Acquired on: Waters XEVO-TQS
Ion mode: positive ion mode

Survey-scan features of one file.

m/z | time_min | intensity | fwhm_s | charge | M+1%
333.863 | 1.85 | 1.8e7 | 20 | - | -
333.799 | 1.85 | 1.7e7 | 20 | - | -
333.735 | 1.85 | 1.7e7 | 23 | - | -
333.927 | 1.85 | 1.7e7 | 26 | - | -
304.932 | 1.85 | 1.6e7 | 36 | - | -
304.868 | 1.85 | 1.4e7 | 45 | - | -
304.804 | 1.85 | 1.3e7 | 26 | - | -
304.676 | 1.85 | 1.3e7 | 33 | - | -
304.740 | 1.85 | 1.2e7 | 20 | - | -
331.687 | 1.90 | 1.3e8 | 36 | - | -
331.943 | 1.90 | 1.3e8 | 52 | - | -
332.007 | 1.90 | 1.3e8 | 58 | - | -
332.135 | 1.90 | 1.3e8 | 61 | - | -
331.879 | 1.90 | 1.3e8 | 52 | - | -
332.263 | 1.90 | 1.3e8 | 58 | - | -
332.327 | 1.90 | 1.3e8 | 55 | - | -
332.391 | 1.90 | 1.3e8 | 52 | - | -
332.519 | 1.90 | 1.3e8 | 39 | - | -
332.455 | 1.90 | 1.3e8 | 45 | - | -
332.199 | 1.90 | 1.3e8 | 58 | - | -
332.071 | 1.90 | 1.3e8 | 61 | - | -
331.751 | 1.90 | 1.3e8 | 42 | - | -
331.815 | 1.90 | 1.3e8 | 49 | - | -
360.873 | 1.90 | 2.1e7 | 71 | - | -
178.842 | 2.34 | 3.2e7 | 22 | - | -
178.906 | 2.34 | 3.2e7 | 25 | - | -
179.098 | 2.34 | 3.0e7 | 25 | - | -
179.034 | 2.34 | 2.9e7 | 28 | - | -
178.778 | 2.34 | 2.9e7 | 22 | - | -
178.714 | 2.34 | 2.8e7 | 19 | - | -
178.970 | 2.34 | 2.8e7 | 25 | - | -
178.650 | 2.34 | 2.7e7 | 28 | - | -
179.162 | 2.34 | 2.4e7 | 22 | - | -
178.586 | 2.34 | 2.1e7 | 41 | - | -
179.226 | 2.34 | 1.9e7 | 42 | - | -
178.522 | 2.34 | 1.8e7 | 25 | - | -
179.290 | 2.34 | 1.3e7 | 38 | - | -
161.817 | 2.34 | 9.9e6 | 47 | - | -
118.037 | 2.39 | 1.3e8 | 13 | - | -
118.101 | 2.39 | 1.3e8 | 13 | - | -
118.165 | 2.39 | 1.3e8 | 13 | - | -
117.973 | 2.39 | 1.2e8 | 13 | - | -
117.909 | 2.39 | 1.2e8 | 13 | - | -
117.845 | 2.39 | 1.1e8 | 13 | - | -
118.229 | 2.39 | 1.1e8 | 13 | - | -
117.781 | 2.39 | 1.0e8 | 13 | - | -
117.717 | 2.39 | 9.7e7 | 13 | - | -
118.293 | 2.39 | 8.5e7 | 13 | - | -
117.653 | 2.39 | 7.8e7 | 13 | - | -
117.589 | 2.39 | 5.6e7 | 13 | - | -
118.357 | 2.39 | 4.6e7 | 13 | - | -
117.525 | 2.39 | 2.2e7 | 13 | - | -
118.421 | 2.39 | 1.5e7 | 16 | - | -
178.458 | 2.39 | 9.9e6 | 41 | - | -
58.961 | 2.39 | 9.7e6 | 25 | - | -
59.089 | 2.39 | 9.6e6 | 25 | - | -
139.863 | 2.50 | 1.2e8 | 13 | - | -
139.799 | 2.50 | 1.2e8 | 13 | - | -
139.735 | 2.50 | 1.2e8 | 13 | - | -
139.927 | 2.50 | 1.2e8 | 13 | - | -
181.018 | 2.50 | 1.2e8 | 16 | - | -
139.991 | 2.50 | 1.2e8 | 13 | - | -
180.890 | 2.50 | 1.2e8 | 16 | - | -
180.954 | 2.50 | 1.2e8 | 16 | - | -
139.671 | 2.50 | 1.1e8 | 13 | - | -
140.055 | 2.50 | 1.1e8 | 13 | - | -
180.826 | 2.50 | 1.1e8 | 25 | - | -
180.762 | 2.50 | 1.1e8 | 16 | - | -
140.119 | 2.50 | 1.1e8 | 13 | - | -
181.082 | 2.50 | 1.1e8 | 25 | - | -
180.698 | 2.50 | 1.0e8 | 13 | - | -
181.146 | 2.50 | 1.0e8 | 25 | - | -
139.607 | 2.50 | 9.4e7 | 13 | - | -
140.183 | 2.50 | 9.2e7 | 13 | - | -
180.634 | 2.50 | 8.6e7 | 16 | - | -
139.543 | 2.50 | 8.3e7 | 13 | - | -
180.570 | 2.50 | 8.1e7 | 16 | - | -
181.211 | 2.50 | 7.9e7 | 16 | - | -
180.506 | 2.50 | 5.7e7 | 16 | - | -
139.479 | 2.50 | 5.5e7 | 13 | - | -
140.247 | 2.50 | 5.1e7 | 13 | - | -
181.275 | 2.50 | 5.1e7 | 16 | - | -
297.828 | 2.50 | 3.0e7 | 13 | - | -
180.442 | 2.50 | 2.9e7 | 22 | - | -
297.764 | 2.50 | 2.7e7 | 13 | - | -
297.956 | 2.50 | 2.5e7 | 13 | - | -
297.700 | 2.50 | 2.4e7 | 13 | - | -
198.876 | 2.50 | 2.4e7 | 13 | - | -
297.892 | 2.50 | 2.3e7 | 13 | - | -
138.839 | 2.50 | 2.3e7 | 13 | - | -
298.084 | 2.50 | 2.3e7 | 13 | - | -
338.727 | 2.50 | 2.3e7 | 13 | - | -
298.020 | 2.50 | 2.3e7 | 13 | - | -
297.636 | 2.50 | 2.2e7 | 13 | - | -
198.748 | 2.50 | 2.2e7 | 13 | - | -
140.311 | 2.50 | 2.2e7 | 13 | - | -
338.791 | 2.50 | 2.2e7 | 13 | - | -
199.004 | 2.50 | 2.1e7 | 13 | - | -
338.663 | 2.50 | 2.1e7 | 13 | - | -
338.983 | 2.50 | 2.1e7 | 13 | - | -
181.339 | 2.50 | 2.1e7 | 16 | - | -
199.068 | 2.50 | 2.1e7 | 13 | - | -
198.940 | 2.50 | 2.1e7 | 13 | - | -
297.572 | 2.50 | 2.1e7 | 13 | - | -
138.775 | 2.50 | 2.1e7 | 13 | - | -
139.415 | 2.50 | 2.0e7 | 13 | - | -
338.919 | 2.50 | 2.0e7 | 13 | - | -
298.148 | 2.50 | 2.0e7 | 13 | - | -
199.196 | 2.50 | 2.0e7 | 13 | - | -
338.599 | 2.50 | 2.0e7 | 13 | - | -
297.444 | 2.50 | 1.9e7 | 13 | - | -
198.812 | 2.50 | 1.9e7 | 13 | - | -
338.855 | 2.50 | 1.9e7 | 13 | - | -
338.535 | 2.50 | 1.9e7 | 16 | - | -
297.508 | 2.50 | 1.9e7 | 13 | - | -
157.657 | 2.50 | 1.9e7 | 13 | - | -
139.031 | 2.50 | 1.9e7 | 13 | - | -
138.967 | 2.50 | 1.8e7 | 13 | - | -
199.132 | 2.50 | 1.8e7 | 16 | - | -
198.684 | 2.50 | 1.8e7 | 13 | - | -
138.903 | 2.50 | 1.8e7 | 16 | - | -
139.095 | 2.50 | 1.8e7 | 13 | - | -
138.647 | 2.50 | 1.7e7 | 13 | - | -
138.711 | 2.50 | 1.7e7 | 13 | - | -
157.785 | 2.50 | 1.6e7 | 13 | - | -
198.620 | 2.50 | 1.6e7 | 16 | - | -
339.047 | 2.50 | 1.5e7 | 13 | - | -
157.849 | 2.50 | 1.5e7 | 16 | - | -
157.913 | 2.50 | 1.5e7 | 16 | - | -
158.041 | 2.50 | 1.5e7 | 16 | - | -
157.721 | 2.50 | 1.5e7 | 13 | - | -
262.817 | 2.50 | 1.5e7 | 13 | - | -
138.583 | 2.50 | 1.5e7 | 13 | - | -
338.471 | 2.50 | 1.5e7 | 22 | - | -
164.825 | 2.50 | 1.5e7 | 16 | - | -
158.105 | 2.50 | 1.5e7 | 16 | - | -
139.159 | 2.50 | 1.4e7 | 13 | - | -
339.111 | 2.50 | 1.4e7 | 13 | - | -
158.169 | 2.50 | 1.4e7 | 13 | - | -
157.977 | 2.50 | 1.4e7 | 16 | - | -
338.407 | 2.50 | 1.4e7 | 13 | - | -
262.753 | 2.50 | 1.4e7 | 13 | - | -
262.881 | 2.50 | 1.4e7 | 13 | - | -
181.403 | 2.50 | 1.4e7 | 13 | - | -
263.073 | 2.50 | 1.3e7 | 13 | - | -
164.761 | 2.50 | 1.3e7 | 25 | - | -
164.953 | 2.50 | 1.3e7 | 22 | - | -
165.017 | 2.50 | 1.3e7 | 28 | - | -
256.865 | 2.50 | 1.3e7 | 16 | - | -
262.945 | 2.50 | 1.3e7 | 13 | - | -
262.625 | 2.50 | 1.2e7 | 32 | - | -
256.993 | 2.50 | 1.2e7 | 16 | - | -
199.644 | 2.50 | 1.2e7 | 22 | - | -
97.940 | 2.50 | 1.2e7 | 16 | - | -
256.801 | 2.50 | 1.2e7 | 16 | - | -
157.593 | 2.50 | 1.2e7 | 16 | - | -
165.081 | 2.50 | 1.2e7 | 16 | - | -
139.223 | 2.50 | 1.2e7 | 16 | - | -
198.556 | 2.50 | 1.2e7 | 16 | - | -
165.209 | 2.50 | 1.2e7 | 16 | - | -
97.876 | 2.50 | 1.2e7 | 16 | - | -
263.009 | 2.50 | 1.2e7 | 35 | - | -
165.145 | 2.50 | 1.2e7 | 22 | - | -
256.929 | 2.50 | 1.2e7 | 16 | - | -
256.609 | 2.50 | 1.2e7 | 22 | - | -
262.561 | 2.50 | 1.2e7 | 13 | - | -
262.689 | 2.50 | 1.2e7 | 13 | - | -
298.212 | 2.50 | 1.2e7 | 16 | - | -
256.673 | 2.50 | 1.2e7 | 13 | - | -
157.529 | 2.50 | 1.2e7 | 16 | - | -
297.380 | 2.50 | 1.1e7 | 9 | - | -
262.497 | 2.50 | 1.1e7 | 16 | - | -
164.697 | 2.50 | 1.1e7 | 22 | - | -
198.492 | 2.50 | 1.1e7 | 13 | - | -
138.519 | 2.50 | 1.1e7 | 13 | - | -
263.137 | 2.50 | 1.1e7 | 13 | - | -
181.723 | 2.50 | 1.0e7 | 19 | - | -
200.220 | 2.50 | 1.0e7 | 28 | - | -
164.889 | 2.50 | 1.0e7 | 28 | - | -
98.004 | 2.50 | 9.8e6 | 16 | - | -
98.068 | 2.50 | 9.8e6 | 16 | - | -
164.569 | 2.50 | 9.7e6 | 13 | - | -
181.979 | 2.50 | 9.7e6 | 25 | - | -
178.842 | 2.66 | 2.3e7 | 16 | - | -
178.906 | 2.66 | 2.1e7 | 16 | - | -
178.778 | 2.66 | 1.9e7 | 16 | - | -
178.714 | 2.66 | 1.8e7 | 16 | - | -
178.522 | 2.66 | 1.3e7 | 16 | - | -
178.970 | 2.71 | 2.6e7 | 16 | - | -
179.162 | 2.71 | 2.2e7 | 16 | - | -
199.836 | 2.71 | 2.1e7 | 22 | - | -
199.964 | 2.71 | 2.1e7 | 28 | - | -
199.900 | 2.71 | 1.7e7 | 28 | - | -
200.028 | 2.71 | 1.7e7 | 28 | - | -
199.772 | 2.71 | 1.6e7 | 25 | - | -
199.708 | 2.71 | 1.5e7 | 19 | - | -
200.156 | 2.71 | 1.5e7 | 35 | - | -
200.092 | 2.71 | 1.5e7 | 28 | - | -
199.580 | 2.71 | 1.2e7 | 28 | - | -
128.790 | 2.87 | 5.4e7 | 13 | - | -
